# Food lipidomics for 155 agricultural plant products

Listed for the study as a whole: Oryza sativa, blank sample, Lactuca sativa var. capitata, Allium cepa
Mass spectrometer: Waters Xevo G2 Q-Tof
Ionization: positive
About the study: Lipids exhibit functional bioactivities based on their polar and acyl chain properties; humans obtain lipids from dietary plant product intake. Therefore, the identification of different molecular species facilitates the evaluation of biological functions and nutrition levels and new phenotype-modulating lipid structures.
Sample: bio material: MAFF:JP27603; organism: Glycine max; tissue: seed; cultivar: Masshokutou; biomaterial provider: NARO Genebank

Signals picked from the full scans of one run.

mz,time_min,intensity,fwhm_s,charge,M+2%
262.164,2.83,1.2e3,1,-,-
229.147,2.83,8.8e2,3,-,-
746.521,2.83,8.0e2,2,-,-
316.175,2.83,7.6e2,2,-,-
339.330,2.84,9.2e2,2,-,-
195.104,2.84,7.0e2,3,-,-
311.294,2.84,1.3e3,2,-,-
328.320,2.84,1.1e3,2,-,-
167.071,2.84,7.6e2,1,-,-
272.153,2.84,6.5e2,5,-,-
338.343,2.85,1.4e3,3,-,-
205.090,2.85,8.9e2,3,-,-
244.153,2.85,7.3e2,1,-,-
260.148,2.85,9.2e2,2,-,-
197.119,2.85,7.8e2,14,-,-
237.144,2.85,7.4e2,2,-,-
246.169,2.85,6.4e2,2,-,-
127.075,2.85,5.7e2,11,-,-
338.340,2.86,2.0e3,3,-,-
600.409,2.86,1.3e3,2,-,-
195.141,2.86,9.3e2,3,-,-
185.082,2.86,9.2e2,4,-,-
139.047,2.86,8.5e2,2,-,-
746.484,2.86,6.8e2,2,-,-
155.071,2.86,6.5e2,3,-,-
197.154,2.86,6.0e2,2,-,-
812.543,2.86,9.4e2,2,1,-
269.250,2.87,1.3e3,4,-,-
269.178,2.87,7.8e2,2,-,-
831.495,2.87,7.7e2,6,-,-
255.124,2.87,7.2e2,5,-,-
215.161,2.87,6.7e2,2,-,-
518.400,2.87,6.1e2,3,-,-
284.297,2.87,1.3e3,3,-,-
602.420,2.87,6.2e2,1,-,-
830.538,2.87,2.1e3,1,-,-
253.146,2.87,1.0e3,3,-,-
213.149,2.87,9.7e2,5,-,-
153.091,2.87,7.5e2,7,-,-
151.094,2.87,7.2e2,5,-,-
251.183,2.88,1.0e3,3,-,-
139.050,2.88,8.9e2,2,-,-
183.140,2.88,5.9e2,5,-,-
815.542,2.88,8.1e2,3,-,-
830.556,2.89,8.5e2,2,-,-
283.152,2.89,8.0e2,4,-,-
831.507,2.89,7.1e2,2,-,-
241.107,2.89,5.8e2,6,-,-
170.129,2.89,1.9e3,32,-,-
211.134,2.89,1.8e3,24,-,-
813.539,2.89,9.7e2,3,-,-
788.508,2.89,8.7e2,2,-,-
217.107,2.89,7.7e2,2,-,-
149.931,2.90,2.3e3,73,-,-
239.127,2.90,1.0e3,4,-,-
246.173,2.90,7.5e2,3,-,-
245.138,2.90,7.4e2,4,-,-
151.097,2.90,5.8e2,6,-,-
144.983,2.90,1.1e3,17,-,-
141.091,2.90,9.8e2,5,-,-
244.157,2.90,9.7e2,5,-,-
758.475,2.90,7.0e2,5,-,-
269.173,2.90,6.4e2,4,-,-
338.348,2.90,6.3e2,2,-,-
213.114,2.91,1.1e3,6,-,-
123.083,2.91,1.1e3,4,-,-
552.399,2.91,5.9e2,2,-,-
283.263,2.91,5.7e2,2,-,-
229.198,2.91,1.6e3,4,-,-
251.127,2.91,7.2e2,6,-,-
181.118,2.91,5.7e2,1,-,-
246.168,2.91,7.6e2,2,-,-
211.169,2.91,6.9e2,4,-,-
874.534,2.91,5.9e2,3,-,-
288.179,2.91,5.8e2,4,-,-
255.157,2.92,1.6e3,7,-,-
209.112,2.92,8.5e2,1,-,-
226.180,2.92,7.8e2,4,-,-
772.526,2.92,6.8e2,4,-,-
431.387,2.92,6.5e2,2,-,-
181.158,2.92,5.9e2,3,-,-
417.371,2.92,5.8e2,3,-,-
444.379,2.92,1.4e3,2,-,-
179.106,2.92,7.5e2,10,-,-
173.133,2.93,1.3e3,3,-,-
193.158,2.93,7.2e2,5,-,-
111.081,2.93,6.8e2,3,-,-
171.138,2.93,6.0e2,4,-,-
237.151,2.95,9.1e2,6,-,-
288.183,2.95,6.8e2,12,-,-
260.150,2.96,9.3e2,6,-,-
195.135,2.96,8.4e2,7,-,-
251.178,2.97,9.6e2,6,-,-
139.047,2.97,9.0e2,5,-,-
723.457,2.97,7.3e2,3,-,-
262.169,2.97,7.0e2,4,-,-
213.154,2.97,6.9e2,6,-,-
724.452,2.97,6.7e2,4,-,-
271.152,2.97,5.9e2,3,-,-
121.104,2.97,5.7e2,5,-,-
595.470,2.97,5.7e2,4,-,-
806.545,2.98,2.3e3,4,1,-
253.143,2.98,8.8e2,9,-,-
267.155,2.98,7.9e2,5,-,-
245.139,2.98,6.8e2,6,-,-
185.081,2.98,6.8e2,7,-,-
708.476,2.99,1.1e3,6,-,-
419.315,2.99,1.1e3,4,-,-
818.511,2.99,9.4e2,3,-,-
790.559,2.99,8.3e2,9,1,-
778.533,2.99,7.6e2,7,1,-
846.581,3.00,1.2e3,3,-,-
201.112,3.00,8.5e2,10,-,-
295.192,3.00,8.5e2,4,-,-
195.140,3.00,7.6e2,9,-,-
151.095,3.00,7.5e2,4,-,-
209.121,3.00,7.2e2,7,-,-
407.317,3.01,2.0e3,3,-,-
235.134,3.01,8.6e2,4,-,-
121.123,3.01,8.2e2,11,-,-
847.599,3.01,7.7e2,2,-,-
815.565,3.01,7.3e2,8,-,-
185.123,3.01,6.8e2,3,-,-
167.100,3.01,6.6e2,5,-,-
684.540,3.02,1.7e3,7,-,-
141.091,3.02,1.1e3,3,-,-
237.146,3.02,7.7e2,3,-,-
601.411,3.02,7.5e2,3,-,-
685.531,3.02,6.8e2,4,-,-
814.546,3.03,2.0e3,6,1,-
302.192,3.03,1.1e3,4,-,-
689.496,3.03,7.3e2,4,-,-
283.153,3.03,6.9e2,4,-,-
225.113,3.04,8.0e2,10,-,-
871.486,3.04,7.3e2,4,-,-
831.502,3.04,6.4e2,2,-,-
851.519,3.04,8.9e2,2,-,-
873.508,3.04,8.4e2,4,1,-
866.539,3.04,8.0e2,3,1,-
213.146,3.04,7.8e2,4,-,-
127.075,3.04,7.2e2,4,-,-
752.491,3.04,6.7e2,2,-,-
171.067,3.04,6.1e2,2,-,-
791.569,3.04,5.8e2,3,-,-
849.505,3.04,1.8e3,4,-,-
170.129,3.04,1.7e3,49,-,-
833.515,3.04,1.4e3,3,-,-
193.121,3.04,1.0e3,5,-,-
246.171,3.04,9.9e2,4,-,-
139.050,3.04,7.9e2,8,-,-
502.406,3.04,7.5e2,2,-,-
217.105,3.04,7.3e2,3,-,-
689.474,3.04,7.2e2,3,-,-
241.139,3.04,6.4e2,11,-,-
754.501,3.05,1.9e3,3,1,22
795.528,3.05,1.3e3,3,-,-
764.503,3.05,9.2e2,2,-,-
441.369,3.05,8.1e2,3,-,-
209.117,3.05,8.0e2,5,-,-
788.527,3.05,9.7e2,2,-,-
245.142,3.05,8.8e2,4,-,-
381.303,3.05,8.4e2,2,-,-
260.152,3.05,8.0e2,5,-,-
884.545,3.05,7.8e2,2,-,-
359.310,3.05,6.9e2,3,-,-
251.125,3.05,6.0e2,3,-,-
832.584,3.05,5.8e2,2,-,-
850.524,3.06,2.0e3,2,-,-
736.492,3.06,1.7e3,3,1,-
241.146,3.06,1.5e3,2,-,-
833.500,3.06,1.4e3,2,-,-
185.117,3.06,9.5e2,15,-,-
239.131,3.06,8.2e2,3,-,-
169.127,3.06,7.1e2,2,-,-
271.186,3.06,6.0e2,3,-,-
284.294,3.06,5.9e2,4,-,-
139.076,3.06,1.2e3,10,-,-
171.103,3.06,1.1e3,34,-,-
260.148,3.06,8.3e2,6,-,-
253.147,3.06,8.1e2,4,-,-
181.125,3.06,6.8e2,2,-,-
215.127,3.06,6.5e2,15,-,-
892.551,3.06,6.1e2,2,-,-
770.504,3.07,1.0e3,5,-,-
220.148,3.07,9.7e2,3,-,-
213.151,3.07,7.8e2,5,-,-
255.195,3.07,7.5e2,2,-,-
283.157,3.07,7.0e2,5,-,-
111.081,3.07,7.0e2,3,-,-
195.101,3.07,6.6e2,4,-,-
267.146,3.07,6.6e2,4,-,-
171.148,3.07,1.6e3,5,-,-
188.958,3.07,1.6e3,23,-,-
115.077,3.07,1.1e3,2,-,-
875.524,3.07,9.1e2,3,-,-
197.116,3.07,8.5e2,3,-,-
755.510,3.07,8.2e2,5,-,-
727.476,3.07,6.6e2,7,-,-
227.129,3.08,2.3e3,56,-,-
155.107,3.08,1.0e3,34,-,-
199.097,3.08,8.9e2,4,-,-
195.124,3.08,7.8e2,1,-,-
218.138,3.08,6.0e2,3,-,-
583.391,3.08,1.2e3,3,-,-
167.108,3.08,1.1e3,17,-,-
114.089,3.08,6.8e2,3,-,-
237.156,3.08,6.8e2,2,-,-
795.518,3.08,6.8e2,4,-,-
876.541,3.08,5.8e2,2,-,-
229.144,3.09,1.4e3,11,-,-
794.537,3.09,1.2e3,4,-,-
311.299,3.09,9.6e2,6,-,-
239.165,3.09,7.6e2,2,-,-
752.480,3.09,6.4e2,2,-,-
578.447,3.09,1.3e3,3,-,-
850.588,3.09,1.0e3,4,-,-
846.585,3.09,8.1e2,4,-,-
253.140,3.09,7.7e2,3,-,-
851.529,3.09,7.6e2,2,-,-
658.522,3.09,7.4e2,4,-,-
139.046,3.09,7.1e2,3,-,-
167.105,3.09,6.4e2,8,-,-
816.576,3.10,1.5e3,3,-,-
660.531,3.10,9.7e2,3,-,-
193.147,3.10,7.8e2,2,-,-
284.297,3.10,5.7e2,3,-,-
614.479,3.11,7.8e2,4,-,-
749.501,3.11,7.6e2,6,-,-
117.094,3.11,7.1e2,6,-,-
255.121,3.11,6.6e2,12,-,-
874.770,3.11,6.2e2,6,-,-
185.084,3.11,6.0e2,6,-,-
683.469,3.12,1.3e3,6,1,-
765.456,3.12,1.1e3,7,-,-
201.112,3.12,1.0e3,8,-,-
601.424,3.12,9.4e2,10,-,-
241.144,3.12,6.8e2,8,-,-
384.337,3.12,6.2e2,7,-,-
901.809,3.12,5.8e2,4,-,-
750.478,3.13,1.0e3,6,-,-
205.086,3.13,9.9e2,40,-,-
747.447,3.13,7.7e2,8,-,-
245.139,3.13,5.9e2,11,-,-
742.498,3.14,2.4e3,7,1,-
765.543,3.14,1.5e3,5,-,-
817.581,3.14,1.3e3,6,-,-
669.466,3.14,8.7e2,8,-,-
209.119,3.14,8.1e2,10,-,-
746.530,3.14,6.6e2,5,-,-
187.096,3.14,6.0e2,10,-,-
744.511,3.16,1.8e3,8,1,46
725.484,3.16,1.5e3,7,-,-
836.526,3.16,9.4e2,9,-,-
288.183,3.16,9.3e2,17,-,-
725.471,3.18,2.3e3,14,-,-
820.538,3.18,1.7e3,6,-,-
844.595,3.18,9.7e2,9,-,-
524.389,3.18,8.0e2,14,-,-
262.157,3.18,6.2e2,6,-,-
311.292,3.20,2.2e3,6,-,-
585.428,3.20,2.1e3,9,-,-
422.325,3.20,1.6e3,9,-,-
664.516,3.20,1.6e3,10,-,-
450.345,3.20,1.4e3,11,-,-
251.184,3.20,9.6e2,8,-,-
774.526,3.20,9.4e2,8,-,-
584.416,3.20,9.3e2,9,-,-
213.148,3.20,8.5e2,13,-,-
894.745,3.20,8.4e2,8,-,-
151.097,3.20,7.9e2,28,-,-
205.080,3.20,6.5e2,8,-,-
429.245,3.22,2.1e3,10,-,-
773.536,3.22,1.5e3,9,-,-
567.415,3.22,7.3e2,12,-,-
430.240,3.22,6.0e2,8,-,-
113.133,3.22,5.8e2,7,-,-
429.227,3.25,1.5e3,6,-,-
778.505,3.25,1.1e3,9,-,-
478.349,3.25,1.1e3,8,-,-
712.488,3.25,8.9e2,10,-,-
422.335,3.25,7.8e2,9,-,-
747.478,3.25,6.8e2,8,-,-
153.092,3.25,6.8e2,7,-,-
597.412,3.26,2.2e3,4,-,-
754.491,3.26,1.5e3,6,-,-
414.273,3.26,8.4e2,8,-,-
665.519,3.26,6.5e2,8,-,-
195.126,3.27,7.6e2,15,-,-
259.194,3.27,6.6e2,5,-,-
736.510,3.29,2.0e3,6,-,-
395.367,3.29,1.4e3,4,-,-
896.763,3.29,1.2e3,9,1,-
703.501,3.29,1.1e3,5,-,-
746.554,3.29,5.9e2,2,-,-
190.959,3.30,1.7e3,50,-,-
228.193,3.30,1.3e3,12,-,-
405.293,3.30,1.2e3,10,-,-
111.090,3.30,9.3e2,6,-,-
414.257,3.30,9.2e2,5,-,-
150.022,3.30,8.9e2,9,-,-
755.485,3.30,7.1e2,9,-,-
251.130,3.30,7.1e2,6,-,-
239.126,3.30,6.8e2,28,-,-
269.246,3.30,6.6e2,25,-,-
756.545,3.31,1.6e3,8,-,-
262.161,3.31,7.8e2,27,-,-
758.523,3.31,7.3e2,15,-,-
311.297,3.31,5.8e2,21,-,-
271.151,3.31,5.7e2,11,-,-
260.148,3.32,9.3e2,27,-,-
201.112,3.32,8.9e2,28,-,-
197.120,3.32,6.1e2,10,-,-
782.582,3.32,5.9e2,11,-,-
994.751,3.32,5.7e2,9,-,-
253.142,3.34,8.4e2,26,-,-
185.116,3.34,7.5e2,8,-,-
828.533,3.37,1.5e3,8,-,-
229.137,3.37,6.4e2,6,-,-
391.209,3.37,5.8e2,6,-,-
732.504,3.39,1.6e3,6,-,-
749.505,3.39,1.0e3,12,-,-
996.774,3.39,7.1e2,10,1,-
244.156,3.39,6.1e2,40,-,-
896.776,3.42,1.4e3,12,-,-
276.147,3.42,7.1e2,13,-,-
195.139,3.42,5.7e2,35,-,-
756.521,3.45,1.4e3,14,-,-
902.805,3.45,1.2e3,11,-,-
171.151,3.45,1.0e3,26,-,-
393.294,3.45,9.9e2,12,-,-
972.702,3.45,7.2e2,18,1,-
899.776,3.45,6.4e2,24,-,-
703.489,3.48,1.6e3,9,-,-
874.783,3.48,1.3e3,12,1,-
872.772,3.48,8.0e2,19,-,-
702.544,3.48,6.5e2,14,-,-
721.512,3.48,6.3e2,15,-,-
274.165,3.48,6.1e2,14,-,-
896.738,3.51,1.5e3,15,-,-
211.134,3.51,1.5e3,27,-,-
898.796,3.51,1.3e3,16,-,-
598.489,3.51,1.3e3,7,-,-
731.514,3.51,1.1e3,12,-,-
169.122,3.51,9.9e2,17,-,-
185.120,3.51,9.2e2,16,-,-
195.123,3.51,6.4e2,29,-,-
640.516,3.51,5.9e2,16,-,-
642.526,3.54,1.4e3,15,-,-
972.744,3.54,1.2e3,5,-,-
464.368,3.54,7.8e2,9,-,-
975.732,3.54,7.4e2,17,-,-
246.171,3.54,6.7e2,31,-,-
372.319,3.54,6.4e2,15,-,-
393.281,3.54,6.0e2,9,-,-
570.426,3.57,1.3e3,9,-,-
477.364,3.57,1.1e3,17,-,-
262.165,3.57,6.8e2,24,-,-
267.151,3.57,6.5e2,9,-,-
260.151,3.57,6.0e2,25,-,-
309.225,3.57,6.0e2,10,-,-
832.565,3.57,5.7e2,24,-,-
197.118,3.60,1.0e3,24,-,-
225.112,3.60,9.3e2,17,-,-
975.710,3.60,6.3e2,11,-,-
253.179,3.60,5.7e2,28,-,-
758.562,3.63,1.1e3,10,-,-
213.111,3.63,9.5e2,33,-,-
730.523,3.67,1.9e3,13,-,-
784.585,3.67,7.9e2,22,-,-
251.187,3.70,9.6e2,31,-,-
979.765,3.70,9.2e2,17,-,-
979.726,3.70,8.4e2,12,-,-
255.124,3.70,6.7e2,19,-,-
241.144,3.70,5.6e2,11,-,-
188.959,3.73,1.1e3,8,-,-
111.082,3.73,5.7e2,12,-,-
806.548,3.76,1.4e3,8,-,-
129.101,3.76,7.0e2,15,-,-
978.756,3.80,1.7e3,8,-,-
197.155,3.80,6.6e2,18,-,-
974.715,3.90,1.0e3,6,-,-
689.494,3.94,2.0e3,12,-,-
691.504,3.97,1.1e3,21,-,-
866.589,4.00,1.5e3,17,-,-
184.075,4.04,2.0e3,6,-,-
961.740,4.11,2.2e3,23,-,-
444.402,4.11,6.0e2,21,-,-
934.731,4.15,1.9e3,27,1,49
963.761,4.15,1.6e3,6,-,-
798.570,4.15,9.1e2,23,-,-
692.524,4.18,1.1e3,23,-,-
784.882,4.28,2.3e3,16,-,-
965.779,4.28,6.3e2,32,-,-
738.502,4.32,2.2e3,24,-,-
577.521,4.38,2.3e3,10,-,-
806.563,4.38,1.6e3,14,-,-
959.754,4.38,1.1e3,8,-,-
211.131,4.38,9.9e2,21,-,-
978.752,4.38,5.7e2,12,-,-
936.747,4.41,1.5e3,12,-,-
